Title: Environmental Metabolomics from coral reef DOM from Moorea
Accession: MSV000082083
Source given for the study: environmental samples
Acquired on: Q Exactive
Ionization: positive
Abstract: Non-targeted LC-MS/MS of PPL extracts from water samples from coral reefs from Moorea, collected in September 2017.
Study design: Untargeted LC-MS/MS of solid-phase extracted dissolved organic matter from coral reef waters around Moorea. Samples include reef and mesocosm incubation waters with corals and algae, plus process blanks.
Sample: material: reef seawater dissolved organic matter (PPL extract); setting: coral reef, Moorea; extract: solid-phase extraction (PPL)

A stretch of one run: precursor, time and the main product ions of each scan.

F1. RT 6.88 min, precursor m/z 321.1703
81.0703   161
83.0493   156
93.0703   166
95.0857   202
105.0700   177
107.0858   224
109.0652   168
119.0859   224
123.0808   291
133.1013   232
137.0966   179
143.0862   164
145.1016   236
157.1021   214
159.1174   245
161.0964   167
171.1175   191
173.0964   221
173.1328   218
175.1120   214
187.1121   197
197.1329   214
201.0918   190
201.1279   242
215.1074   182
215.1436   262
229.1224   172
243.1019   168
243.1387   353
257.1542   420
261.1489   238
275.1648   281
285.1490   346
303.1225   212
303.1595   696
321.1696   999

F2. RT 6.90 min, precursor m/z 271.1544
79.0547   220
81.0702   242
83.0494   274
85.0651   463
93.0701   298
95.0858   330
97.0650   194
105.0702   320
107.0857   383
109.0650   281
109.1015   219
111.0806   543
119.0859   380
121.1015   326
123.0807   330
131.0858   181
133.1014   431
135.1172   203
137.0602   188
137.0965   245
147.1174   339
151.0757   188
151.1119   231
157.1016   247
161.0968   271
165.0914   213
165.1277   294
169.0866   999
175.1122   307
179.0710   199
179.1068   307
193.1230   494
211.1334   281
221.1179   507
236.1371   187
253.1431   431

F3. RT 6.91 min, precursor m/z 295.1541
81.0703   318
93.0700   331
95.0857   310
105.0701   329
107.0857   412
109.0652   299
111.0444   340
119.0858   404
121.1015   759
133.1013   440
143.0856   274
145.1016   423
147.0809   295
147.1171   327
149.0967   305
157.1013   339
159.1172   294
161.0966   394
161.1326   400
163.1123   279
171.1170   350
173.0967   395
175.1122   576
185.1330   328
189.1278   514
191.1070   438
203.1070   369
207.1383   335
213.1275   294
217.1230   610
231.1387   999
235.1333   393
249.1485   430
259.1335   699
277.1440   951
295.1533   950

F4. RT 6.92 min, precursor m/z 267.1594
81.0702   323
93.0700   320
95.0493   271
95.0858   314
99.0442   250
105.0701   352
107.0857   411
109.0652   273
109.1015   259
119.0858   458
121.1015   336
123.0807   352
133.1017   453
143.0857   258
145.1015   244
147.0810   321
147.1173   361
151.0759   454
157.1016   271
161.0968   433
161.1331   288
165.0916   253
171.1172   267
175.1119   542
189.0918   277
189.1279   449
193.0867   415
203.1437   251
207.1013   336
217.1234   295
221.1168   273
221.1531   252
231.1384   366
249.1115   260
249.1488   876
267.1589   999

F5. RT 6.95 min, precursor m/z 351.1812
93.0701   303
105.0703   272
107.0857   367
109.0651   301
119.0859   335
121.1014   281
123.0807   320
133.1015   308
135.0807   281
145.1017   283
149.0963   264
157.1016   282
159.1171   314
171.1172   436
173.0965   265
185.1328   271
187.1125   278
203.1074   269
213.1280   256
217.1232   293
227.1435   257
231.1375   266
241.1595   261
245.1543   290
255.1383   254
259.1341   266
269.1540   324
273.1490   368
287.1644   531
305.1743   337
315.1593   445
315.1961   305
319.1541   255
333.1701   634
333.2063   295
351.1797   999

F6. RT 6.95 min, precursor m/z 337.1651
81.0702   139
93.0701   130
95.0856   131
107.0857   166
109.0649   118
109.1015   175
119.0857   114
121.1015   143
123.0809   126
131.0857   127
133.1015   173
135.0806   125
145.1017   168
149.0966   112
157.1017   122
159.1173   137
171.1172   150
173.0964   111
173.1327   162
175.1123   114
185.1326   113
199.1121   116
203.1070   114
213.1278   308
217.1231   141
231.1385   239
241.1227   113
245.1541   177
255.1390   119
259.1332   999
273.1490   346
291.1596   175
301.1439   237
319.1545   676
319.1906   164
337.1636   468

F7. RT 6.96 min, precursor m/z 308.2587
84.0447   32
84.0811   68
86.0603   77
87.0443   191
98.0602   177
102.0552   101
104.0708   756
116.0708   490
152.1073   62
166.1594   58
170.1179   508
172.1336   486
184.1336   232
238.1806   385
240.1963   957
308.2587   999

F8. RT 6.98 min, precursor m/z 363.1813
93.0700   171
95.0856   147
105.0702   164
107.0859   213
109.0652   172
119.0858   192
121.1015   185
131.0859   155
133.1015   167
135.0806   164
145.1017   257
157.1014   172
161.0968   186
163.1119   250
169.1017   157
171.1172   177
173.0966   149
175.1123   182
199.1123   152
215.1072   143
225.1279   146
239.1438   157
243.1383   183
253.1597   182
257.1541   222
271.1693   223
281.1544   242
285.1488   188
299.1647   453
301.1798   205
303.1597   148
317.1752   321
327.1595   265
345.1707   560
345.2075   176
363.1803   999

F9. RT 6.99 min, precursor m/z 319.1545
81.0702   208
93.0702   178
95.0857   208
105.0702   157
107.0858   175
109.1015   212
119.0859   202
121.1015   164
131.0858   183
133.1016   211
135.0807   201
143.0860   172
145.1014   210
147.0808   157
149.0966   162
157.1015   213
159.0809   228
159.1173   174
163.0757   164
171.1170   289
177.0916   178
185.1329   250
191.1067   199
195.1175   199
199.1123   341
213.1278   373
227.1439   256
241.1228   398
255.1390   530
259.1361   283
273.1494   319
283.1333   210
283.1696   185
301.1439   869
301.1802   357
319.1538   999

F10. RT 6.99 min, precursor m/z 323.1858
95.0856   126
105.0700   119
107.0860   141
109.0651   118
119.0859   159
123.0806   114
125.0599   136
133.1016   154
145.1014   128
157.1013   144
159.1174   132
161.0968   110
163.0758   121
167.0708   122
171.1173   135
173.1330   102
175.1122   123
187.1121   107
191.0707   153
199.1117   101
203.1073   152
207.1015   205
209.0813   896
217.1227   161
231.1380   109
245.1539   132
247.1332   313
249.1122   238
259.1339   124
259.1693   177
265.1437   285
277.1448   104
287.1645   200
305.1389   179
305.1749   338
323.1856   999

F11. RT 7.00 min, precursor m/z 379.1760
81.0702   306
93.0702   250
95.0857   305
105.0704   266
107.0859   353
109.0650   247
109.1015   225
119.0857   309
121.1014   232
123.0808   274
133.1016   268
135.0805   272
145.1015   310
157.1014   298
161.0967   232
163.1484   502
171.1170   260
173.0969   250
181.1591   441
183.1177   237
199.1698   344
213.1273   270
227.1444   251
241.1230   247
255.1390   355
269.1538   226
283.1333   221
297.1495   266
301.1440   319
315.1595   418
333.1704   327
343.1552   291
361.1653   567
361.2037   296
362.1656   244
379.1742   999

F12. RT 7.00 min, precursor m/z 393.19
81.0702   329
85.0286   244
93.0700   343
95.0857   312
105.0702   263
107.0859   411
109.0650   307
109.1014   287
119.0857   360
121.1017   251
131.0858   232
133.1016   315
135.0811   233
143.0860   235
145.1014   361
157.1016   344
159.1173   349
161.0969   283
171.1173   315
183.1180   229
187.1121   270
197.1332   310
227.1425   235
241.1235   259
255.1390   259
269.1540   311
283.1695   239
297.1487   308
301.1442   229
311.1646   440
315.1596   299
329.1754   384
333.1700   249
357.1693   342
375.1834   440
393.1905   999

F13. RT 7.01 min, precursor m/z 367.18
93.0701   622
95.0494   609
97.0649   523
105.0702   506
107.0858   633
109.0650   593
119.0859   678
121.1016   515
123.0806   518
133.1017   527
135.0807   568
145.1014   651
149.0967   502
157.1017   510
159.1173   699
161.0967   572
171.1168   571
173.1333   999
183.1172   499
187.1126   498
215.1079   578
229.1228   697
243.1385   545
257.1547   506
260.2011   670
271.1330   657
285.1491   567
289.1438   579
303.1601   778
307.1533   710
331.1586   566
331.1911   518
332.1912   547
349.1656   774
350.2049   718
367.1747   758

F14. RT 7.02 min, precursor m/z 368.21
93.0702   27
95.0858   32
101.0600   152
107.0857   32
119.0857   29
121.1017   29
145.1015   32
159.1172   38
171.1172   30
185.1330   28
187.1121   31
213.1640   26
231.1028   28
231.1744   42
241.1594   36
245.1536   31
255.1378   34
259.1339   40
259.1694   68
262.1086   27
269.1537   46
273.1490   53
287.1644   999
291.1592   45
297.1493   28
305.1387   47
305.1752   77
315.1594   151
315.1958   39
319.1548   59
333.1341   57
333.1700   719
333.1995   31
351.1433   61
351.1816   175
368.2107   192

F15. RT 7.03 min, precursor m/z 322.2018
81.0702   14
107.0859   19
109.0650   18
111.0808   13
113.0600   13
115.0752   13
119.0857   16
121.0651   147
121.1011   14
123.0808   16
124.0760   82
126.0225   12
133.1014   15
138.0916   43
154.1231   35
164.1072   15
168.1019   16
175.1114   13
190.1230   14
192.1384   26
196.1331   12
208.1340   17
220.1339   65
222.1497   20
238.1443   35
266.1754   14
276.1966   12
278.1745   17
286.1808   40
287.1277   14
287.1646   13
304.1606   17
304.1912   272
305.1391   22
305.1751   16
322.2021   999

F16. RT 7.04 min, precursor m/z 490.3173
81.0337   21
81.0703   69
89.0600   19
91.0544   19
93.0700   74
95.0495   40
95.0860   42
97.0650   19
105.0701   34
109.0651   63
110.0967   781
111.0443   18
114.0918   18
119.0859   41
121.0652   50
123.0806   36
125.0600   18
133.1016   51
135.0808   41
137.0969   18
139.0760   19
145.1020   40
149.0969   19
151.0757   20
159.0801   23
161.0968   18
173.0968   33
191.1075   37
203.1076   29
416.3154   106
427.2147   18
447.3497   36
454.2969   29
462.3233   35
472.3069   405
490.3178   999

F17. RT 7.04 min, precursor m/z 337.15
81.0702   499
93.0701   593
95.0857   575
105.0701   510
107.0857   738
109.0651   817
119.0859   748
121.0650   502
121.1015   574
123.0808   587
133.1014   781
135.0806   509
145.1016   666
147.1172   507
157.1018   654
159.1176   647
161.0966   674
171.1174   618
173.0964   527
173.1331   583
175.1124   506
185.1329   556
199.1124   516
213.1281   564
217.1224   514
227.1436   522
231.1386   768
245.1545   700
259.1335   816
273.1491   999
291.1592   710
301.1436   610
301.1791   595
319.1313   813
319.1566   794
319.1912   618

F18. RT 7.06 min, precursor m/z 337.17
85.0650   494
93.0701   411
107.0858   541
109.0652   496
119.0860   505
121.1016   403
123.0807   504
131.0857   430
133.1014   593
135.0808   421
145.1015   522
157.1016   608
159.1175   560
161.0964   419
171.1173   637
173.1329   640
199.1120   413
201.1279   612
203.1072   412
217.1228   463
227.1434   400
229.1231   558
231.1388   507
241.1590   402
245.1544   528
247.1329   434
259.1333   574
259.1690   583
273.1491   540
287.1646   999
291.1593   531
301.1437   472
301.1800   621
305.1760   735
319.1542   763
319.1915   671

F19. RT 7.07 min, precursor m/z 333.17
81.0702   206
93.0701   191
95.0857   242
107.0857   216
109.1014   177
119.0856   226
121.1018   191
131.0859   168
133.1014   177
145.1015   281
157.1015   190
159.1175   230
169.1014   140
171.1170   230
173.1326   283
185.0269   208
185.1329   275
186.0299   246
187.1483   164
195.1172   176
213.1289   163
225.1640   174
227.1438   164
227.1795   146
241.1601   173
243.1749   282
255.1389   178
259.1704   142
269.1542   330
273.1489   185
287.1643   374
297.1487   202
297.1851   142
315.1595   483
315.1960   211
333.1689   999

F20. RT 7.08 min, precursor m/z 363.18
81.0702   177
93.0703   142
95.0493   144
95.0859   145
107.0859   152
109.0651   177
119.0860   188
121.1013   158
126.0223   255
133.1014   152
135.0808   160
145.1015   245
157.1016   160
159.0807   162
159.1175   206
163.1125   144
171.1172   175
173.0966   168
187.1125   159
197.1331   159
211.1480   142
213.1288   140
215.1079   145
225.1288   151
257.1544   148
271.1339   154
271.1700   274
281.1553   189
285.1494   231
299.1649   423
303.1599   186
317.1761   372
327.1597   283
345.1707   448
345.2076   148
363.1809   999

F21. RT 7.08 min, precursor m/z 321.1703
93.0702   142
95.0860   143
105.0701   132
107.0859   207
109.0651   126
109.1017   126
119.0859   159
121.0651   134
123.0808   122
131.0861   120
133.1018   158
135.0811   119
145.1018   144
157.1017   174
159.0808   119
159.1173   186
171.1170   153
173.0967   150
173.1331   144
175.1120   130
183.1175   131
187.1120   143
197.1331   137
201.1282   154
215.1081   122
215.1439   190
229.1236   132
229.1596   140
243.1391   241
257.1545   235
261.1492   166
275.1649   207
285.1488   213
303.1595   439
303.1954   182
321.1692   999

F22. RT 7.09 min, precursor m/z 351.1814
81.0702   140
93.0701   112
95.0860   127
101.0600   999
105.0701   105
107.0858   144
109.0650   97
109.1016   106
119.0859   175
121.0653   97
131.0858   107
133.1014   111
135.0808   99
145.1017   106
157.1014   132
159.1174   113
161.0962   105
171.1171   145
173.0969   104
175.1124   123
185.1326   119
203.1067   106
213.1279   119
217.1227   120
227.1439   123
231.1018   96
245.1537   140
255.1390   100
269.1536   98
273.1488   149
287.1643   204
305.1752   136
315.1595   181
333.1701   242
333.2071   101
351.1794   361

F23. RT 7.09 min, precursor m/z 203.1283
79.0546   87
81.0703   78
83.0496   25
83.0859   200
91.0545   27
93.0701   85
95.0857   23
97.1014   817
105.0703   35
107.0858   320
109.1014   30
111.0809   26
117.0701   32
119.0857   33
125.0964   999
129.0702   30
131.0860   23
133.1015   27
135.0807   196
139.0519   22
143.0862   51
145.1014   23
147.0809   20
153.0915   147
157.1015   104
157.1225   66
159.1175   30
161.0965   48
171.1021   40
175.0762   40
175.1106   40
185.0971   45
185.1332   24
189.1125   30
203.1273   268

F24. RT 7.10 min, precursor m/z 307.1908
81.0702   76
95.0494   58
105.0702   76
107.0858   73
109.0651   131
119.0859   93
123.0807   173
131.0860   59
133.1013   74
145.1015   114
147.1172   67
149.0963   61
151.0758   999
157.1018   72
159.1175   86
171.1172   61
173.0963   83
173.1326   64
187.1119   91
189.1278   293
201.1277   79
207.1384   432
213.1280   61
219.1386   58
229.1230   97
229.1590   68
231.1383   65
233.1176   63
243.1388   79
247.1333   70
261.1490   90
271.1697   91
275.1284   59
289.1442   122
289.1802   154
307.1904   317

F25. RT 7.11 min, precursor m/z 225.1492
81.0702   227
83.0492   142
85.0651   185
91.0546   137
93.0702   238
95.0494   152
95.0857   307
97.0650   274
99.0443   206
105.0701   297
107.0858   492
109.0651   272
109.1015   999
119.0858   400
121.1014   497
123.0807   342
123.1172   204
125.0962   188
127.0753   152
133.1013   259
137.0965   237
147.0808   323
147.1173   511
149.0964   449
151.0758   226
161.0966   162
161.1328   260
165.0915   905
165.1280   307
167.1074   371
179.1070   161
189.1278   299
193.0862   156
207.1027   162
207.1384   650
225.1491   455

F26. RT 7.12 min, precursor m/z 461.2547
81.0702   403
83.0494   288
93.0701   592
95.0859   598
97.0649   492
105.0701   448
107.0860   530
109.0651   400
109.1014   454
113.0963   356
119.0858   436
121.0649   295
121.1015   593
123.0807   332
131.0861   454
133.1012   529
135.1172   295
137.0964   817
143.0857   331
145.1015   441
147.0809   344
149.0966   350
155.1070   999
157.1021   391
159.1172   337
161.0971   536
165.0912   347
171.1172   410
173.0969   301
199.1127   360
201.1282   291
209.0974   583
211.1122   318
227.1073   575
363.2352   495
389.2506   471

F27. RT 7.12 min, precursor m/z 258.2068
79.0546   109
81.0702   369
83.0858   77
85.0651   107
91.0544   75
93.0701   180
95.0857   294
97.0650   67
97.1014   36
99.0807   26
105.0701   45
107.0858   250
109.1014   72
111.0807   95
117.0701   26
121.1014   223
125.0964   37
131.0858   114
133.1015   206
135.1170   40
145.1016   41
147.1172   45
149.0962   27
149.1329   103
151.1121   33
163.1485   207
167.1434   41
173.1329   236
191.1435   91
208.1704   31
209.1541   366
223.1696   51
226.1808   42
240.1967   33
241.1804   999
258.2063   89

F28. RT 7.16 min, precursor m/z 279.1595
79.0546   794
81.0702   590
83.0494   433
91.0544   999
93.0701   851
95.0494   456
95.0858   250
97.0650   207
105.0701   451
107.0494   195
107.0858   413
109.0651   294
111.0805   133
117.0701   655
119.0857   287
121.0650   251
121.1016   143
123.0808   150
131.0858   639
133.1015   232
135.0808   355
135.1169   149
141.0702   365
143.0859   249
145.1015   659
159.0809   171
159.1173   639
161.0966   160
163.1120   119
169.1016   419
177.1277   128
187.1121   396
219.1380   132
261.1489   240
261.1970   124
279.1590   776

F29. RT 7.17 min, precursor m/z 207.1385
81.0703   82
85.0288   90
91.0544   95
93.0700   194
95.0494   77
95.0856   98
99.0442   110
105.0701   187
107.0858   356
109.0650   188
109.1014   568
119.0858   306
121.1014   248
123.0807   260
123.1170   136
131.0856   80
133.1015   182
135.0807   68
137.0600   91
137.0965   92
139.0756   72
145.1016   89
147.0807   206
147.1172   599
149.0965   361
151.0757   671
161.0965   128
161.1328   293
165.0912   107
165.1278   574
171.1172   125
174.1045   76
179.1434   235
189.0921   74
189.1277   607
207.1383   999

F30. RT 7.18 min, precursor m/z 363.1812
81.0703   208
93.0702   210
95.0856   201
105.0702   163
107.0857   230
109.0653   200
119.0857   227
121.0651   164
121.1016   206
131.0856   165
133.1016   275
145.1017   250
157.1018   213
159.0811   182
159.1169   172
171.1170   231
173.0960   173
187.1124   174
197.1332   191
215.1072   165
225.1282   179
229.1237   178
239.1444   209
243.1387   172
257.1535   242
271.1335   174
271.1693   266
281.1537   162
285.1493   245
299.1647   477
303.1591   224
317.1757   320
327.1596   305
331.1543   180
345.1706   569
363.1806   999

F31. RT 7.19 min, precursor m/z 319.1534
81.0703   95
93.0701   96
95.0858   107
105.0702   87
107.0857   113
109.0652   83
109.1013   87
119.0858   112
121.1014   96
131.0859   79
133.1016   90
135.0809   76
145.1017   99
147.0805   70
157.1017   112
159.1173   91
171.1171   145
173.1329   78
185.0971   65
185.1329   112
187.1125   75
195.1172   67
199.1124   79
199.1480   65
213.1283   114
227.1438   88
231.1378   68
241.1234   93
245.1550   75
255.1389   84
259.1334   81
273.1494   153
273.1850   79
301.1441   159
301.1805   188
319.1530   999

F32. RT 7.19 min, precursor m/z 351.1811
81.0702   154
93.0700   144
95.0857   152
101.0599   999
105.0702   162
107.0859   243
109.0650   190
119.0857   248
121.1013   164
133.1013   206
135.0447   230
135.0805   155
136.0480   150
145.1014   180
147.0809   141
157.1017   206
159.1174   231
161.0963   174
171.1175   177
173.0971   154
173.1324   157
175.1117   153
177.0914   148
185.1327   149
245.1551   151
255.1380   139
259.1338   140
269.1540   165
273.1490   214
287.1646   301
305.1751   153
315.1593   240
315.1960   142
333.1701   371
333.2068   140
351.1798   570

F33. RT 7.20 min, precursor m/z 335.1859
81.0701   236
93.0702   261
95.0856   285
105.0701   236
107.0858   262
109.1014   230
119.0859   411
121.1014   229
123.0807   217
133.1014   266
135.1171   262
143.0861   210
145.1014   296
149.0965   203
157.1015   274
159.1172   304
161.0968   228
171.1172   285
173.0964   216
173.1326   213
185.1330   229
187.1121   268
197.1330   208
215.1076   275
229.1227   220
243.1384   268
257.1183   249
257.1541   271
271.1334   214
271.1697   412
289.1440   245
289.1802   390
299.1644   315
317.1387   299
317.1757   738
335.1856   999

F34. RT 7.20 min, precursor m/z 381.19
81.0702   573
93.0701   501
95.0490   474
95.0857   648
97.0650   507
99.0443   477
107.0858   526
109.0651   733
119.0858   668
121.1013   648
123.0807   623
133.1017   542
135.0809   623
145.1018   684
157.1020   586
161.0967   467
169.1012   467
171.1169   540
173.0966   583
183.1177   467
187.1126   464
199.1117   523
229.1229   556
243.1389   494
257.1543   689
271.1664   468
285.1495   544
299.1643   546
303.1593   615
317.1755   657
331.1525   518
345.1708   617
346.1724   563
363.1833   894
364.1837   622
381.1864   999

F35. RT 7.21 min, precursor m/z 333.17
81.0703   249
93.0701   209
95.0858   202
105.0703   172
107.0858   217
109.1014   172
119.0861   212
121.0650   173
121.1014   232
131.0856   190
133.1015   205
135.0443   187
135.0807   202
143.0860   196
145.1015   257
157.1017   275
159.1175   239
171.1171   260
173.0967   171
183.1171   176
187.1125   168
199.1117   180
209.1327   181
213.1284   255
231.1374   191
241.1221   171
241.1594   232
255.1383   211
259.1343   190
269.1543   305
273.1493   247
287.1647   343
297.1487   186
315.1594   521
315.1958   316
333.1690   999

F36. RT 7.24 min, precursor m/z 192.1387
76.8711   6
91.0546   8
94.0649   8
95.0855   7
96.0446   8
105.0702   26
107.0856   8
110.0604   44
119.0494   139
119.0862   8
122.0601   39
128.0193   34
132.0892   25
133.0655   22
133.1014   25
134.1046   9
136.0762   45
146.0602   9
147.1172   68
148.1122   9
150.0915   33
160.0751   8
164.1069   9
164.1437   31
174.0911   15
174.1280   29
189.0971   6
192.1386   999

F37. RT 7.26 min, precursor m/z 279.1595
81.0703   252
93.0702   311
95.0493   195
95.0858   203
105.0701   354
107.0858   293
109.0652   289
119.0859   303
121.1016   294
123.0807   236
131.0860   300
133.1015   247
135.0808   230
145.1016   341
147.1174   192
149.0238   250
149.0963   227
157.1020   199
159.0810   317
159.1173   348
161.0965   200
173.0967   280
173.1329   455
175.1122   213
187.1124   316
187.1485   196
201.0915   198
201.1277   337
215.1440   258
219.1021   261
219.1385   379
233.1544   374
243.1387   215
247.1326   235
261.1492   531
279.1590   999

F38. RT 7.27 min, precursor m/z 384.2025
95.0857   210
99.0441   224
107.0860   253
119.0862   271
133.1016   317
145.1015   282
147.1173   210
159.1175   212
171.1173   216
215.1077   222
224.1290   380
229.1223   250
243.1392   290
247.1340   210
257.1541   282
261.1489   306
271.1341   264
271.1692   277
275.1646   278
285.1490   291
289.1441   407
289.1798   247
293.1386   210
303.1596   630
307.1539   454
313.1801   211
317.1385   401
317.1758   227
321.1700   551
331.1538   499
331.1909   451
335.1493   650
349.1649   999
349.2024   554
367.1759   639
367.2137   274

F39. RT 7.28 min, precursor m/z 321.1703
81.0702   187
93.0703   172
95.0858   250
97.0651   186
105.0700   183
107.0860   246
109.0651   228
119.0859   228
121.1013   194
123.0805   174
133.1015   219
135.0808   170
145.1014   225
149.0967   182
157.1015   255
159.1171   269
161.0965   219
171.1172   217
173.0966   173
173.1334   173
175.1122   180
187.1121   178
197.1332   205
201.1284   153
215.1441   235
229.1235   206
229.1593   156
243.1388   281
257.1546   262
261.1493   473
275.1650   331
285.1491   323
289.1441   162
303.1595   547
303.1962   205
321.1696   999

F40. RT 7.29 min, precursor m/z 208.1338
84.9600   317
100.0759   112
102.9705   62
125.9865   54
135.0444   841
143.9972   104
208.1337   999
